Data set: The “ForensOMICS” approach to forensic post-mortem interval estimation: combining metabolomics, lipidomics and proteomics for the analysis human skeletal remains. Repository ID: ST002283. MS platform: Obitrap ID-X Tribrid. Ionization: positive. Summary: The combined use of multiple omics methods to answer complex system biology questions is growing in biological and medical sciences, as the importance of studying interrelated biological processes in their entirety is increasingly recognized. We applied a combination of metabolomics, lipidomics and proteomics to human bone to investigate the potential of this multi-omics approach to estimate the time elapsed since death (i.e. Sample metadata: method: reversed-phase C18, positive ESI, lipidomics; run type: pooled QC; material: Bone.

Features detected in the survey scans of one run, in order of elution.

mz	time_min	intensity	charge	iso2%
639.945	3.89	6.9e5	-	-
999.707	3.89	6.7e5	-	-
750.011	3.89	6.7e5	2	-
648.489	3.89	6.7e5	-	-
433.389	3.89	6.5e5	-	-
969.666	3.89	6.3e5	-	-
401.342	3.89	6.0e5	-	-
841.578	3.89	5.9e5	-	-
367.336	3.89	5.6e5	-	-
1017.719	3.89	5.5e5	-	-
1129.777	3.89	5.4e5	-	-
946.151	3.89	5.4e5	-	-
998.698	3.89	5.3e5	-	-
661.465	3.93	2.1e6	1	-
845.609	3.93	2.1e6	1	-
819.594	3.93	2.0e6	1	-
673.500	3.93	1.9e6	1	-
1124.822	3.93	1.4e6	-	-
430.262	3.93	1.3e6	-	-
647.485	3.93	1.3e6	-	-
443.335	3.93	1.2e6	1	-
861.603	3.93	1.1e6	-	-
399.309	3.93	1.0e6	-	-
427.282	3.93	9.6e5	-	-
687.480	3.93	9.1e5	1	-
794.533	3.93	8.8e5	1	-
708.964	3.93	8.3e5	-	-
1096.791	3.93	8.3e5	1	-
432.259	3.93	7.8e5	-	-
612.429	3.93	7.6e5	-	-
945.653	3.93	7.4e5	-	-
1027.645	3.93	7.0e5	-	-
887.612	3.93	7.0e5	2	-
616.490	3.93	6.9e5	-	-
772.024	3.93	6.7e5	-	-
1184.843	3.93	6.6e5	1	-
844.591	3.93	6.4e5	-	-
816.564	3.93	5.9e5	-	-
675.515	3.93	5.9e5	1	-
1002.731	3.93	5.6e5	-	-
485.360	3.93	5.5e5	-	-
595.433	3.93	5.1e5	-	-
1168.848	3.94	1.3e6	1	-
487.361	3.94	1.0e6	-	-
531.387	3.94	9.0e5	-	-
689.520	3.94	6.0e5	-	-
605.421	3.94	5.8e5	-	-
517.371	3.94	5.2e5	-	-
557.455	3.95	6.9e5	-	-
1014.611	3.97	1.9e6	1	-
639.456	3.97	1.8e6	1	-
656.509	3.97	1.0e6	1	-
840.654	3.97	7.8e5	-	-
1036.683	3.97	6.3e5	1	-
1039.625	3.97	5.8e5	-	-
854.633	3.98	6.0e5	-	-
513.843	3.99	7.3e5	-	-
368.426	4.00	2.0e6	1	-
1017.642	4.00	6.9e5	1	-
668.546	4.00	6.9e5	1	-
902.815	4.01	5.1e5	-	-
489.313	4.02	8.0e5	1	-
874.784	4.03	5.1e5	-	-
534.370	4.04	8.7e5	1	-
682.526	4.04	6.8e5	-	-
703.707	4.05	5.0e5	-	-
508.457	4.07	9.6e5	-	-
679.537	4.08	2.2e6	1	-
696.565	4.08	1.4e6	1	-
639.538	4.08	1.4e6	-	-
684.540	4.08	7.9e5	1	-
593.088	4.08	6.7e5	-	-
910.124	4.08	5.4e5	-	-
710.556	4.12	1.4e6	1	-
1125.826	4.12	1.2e6	-	-
1140.817	4.12	1.2e6	-	-
751.613	4.12	1.1e6	-	-
554.059	4.12	1.0e6	-	-
722.579	4.12	7.9e5	1	-
731.458	4.12	7.6e5	-	-
665.419	4.12	6.6e5	-	-
705.552	4.12	6.2e5	1	-
504.363	4.12	5.5e5	-	-
463.379	4.12	5.0e5	-	-
596.509	4.15	2.0e6	1	-
750.610	4.15	1.9e6	-	-
563.737	4.15	1.0e6	-	-
466.410	4.15	7.0e5	-	-
537.676	4.15	6.2e5	-	-
837.089	4.15	6.2e5	-	-
859.102	4.15	5.6e5	-	-
549.062	4.16	7.6e5	-	-
539.718	4.16	5.5e5	-	-
607.763	4.18	6.8e5	-	-
637.114	4.19	8.3e5	-	-
534.387	4.19	7.8e5	-	-
598.085	4.19	7.4e5	-	-
523.335	4.19	6.1e5	-	-
1080.797	4.23	2.2e6	1	22
1168.849	4.23	2.1e6	1	16
